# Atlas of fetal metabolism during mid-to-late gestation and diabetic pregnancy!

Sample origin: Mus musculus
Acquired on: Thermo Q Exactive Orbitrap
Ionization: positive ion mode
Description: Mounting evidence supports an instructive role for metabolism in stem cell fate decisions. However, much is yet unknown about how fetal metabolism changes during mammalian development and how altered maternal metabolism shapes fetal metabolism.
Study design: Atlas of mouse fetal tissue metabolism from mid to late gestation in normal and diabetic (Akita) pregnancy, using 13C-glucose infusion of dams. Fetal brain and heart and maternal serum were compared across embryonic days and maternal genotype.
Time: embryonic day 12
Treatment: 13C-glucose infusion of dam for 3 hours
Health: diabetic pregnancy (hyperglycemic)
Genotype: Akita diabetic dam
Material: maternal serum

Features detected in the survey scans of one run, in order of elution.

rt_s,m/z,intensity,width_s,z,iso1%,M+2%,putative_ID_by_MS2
359,116.1028,1.1e6,9,1,8,-,
359,116.0753,1.0e6,13,1,7,53,
359,116.0874,4.9e5,13,1,10,-,
362,133.0603,1.2e7,28,1,0,1,
362,115.0502,3.4e6,25,1,7,3,
362,116.0853,7.0e5,22,1,7,-,
362,116.0663,6.4e5,28,-,-,-,
365,182.0806,1.0e7,22,1,9,1,Tyrosine; C9H11NO3 [M+H]+
365,116.1039,8.3e5,16,1,10,-,
365,165.0540,7.4e5,22,1,9,-,
365,134.0637,6.8e5,28,1,12,4,
365,155.0421,5.2e5,25,1,7,-,
368,162.1118,3.8e7,12,-,-,-,C7H16NO3+
368,136.0752,8.7e5,25,1,8,-,C8H10NO+
368,146.0806,6.9e5,22,1,7,7,
371,122.0809,5.5e7,22,1,4,1,
371,251.1398,4.8e5,15,1,10,-,
374,122.1171,5.7e5,19,-,-,-,
374,122.0656,4.6e5,19,-,-,-,
377,160.1327,2.8e7,22,1,9,2,
377,163.1151,3.8e6,22,1,2,-,
377,333.1675,3.2e6,25,1,11,5,
377,146.1171,1.5e6,19,1,8,-,C7H16NO2+
377,166.0526,9.3e5,19,1,7,5,Methionine sulfoxide; C5H11NO3S [M+H]+
377,203.1384,8.5e5,16,1,9,-,
380,197.0890,6.5e5,19,1,7,-,
380,162.1664,4.3e5,22,1,8,-,
384,175.1072,8.5e6,22,1,7,1,
390,104.0707,4.3e6,41,1,5,-,
400,169.0351,1.5e6,16,1,6,-,Uric acid; C5H4N4O3 [M+H]+
400,259.0915,5.3e5,16,1,20,11,
403,180.0861,5.3e6,19,-,-,-,C6H14NO5+
403,241.1285,1.6e6,18,1,11,-,
403,284.1327,9.8e5,21,1,15,9,
406,200.1119,5.6e5,15,1,14,-,
406,205.0676,5.0e5,18,1,14,7,
409,159.0507,3.0e6,15,1,5,-,C4H7N4O3+
409,183.0858,2.1e6,15,1,14,7,
409,302.0695,6.1e5,18,1,17,10,
409,74.0605,5.0e5,9,-,-,-,
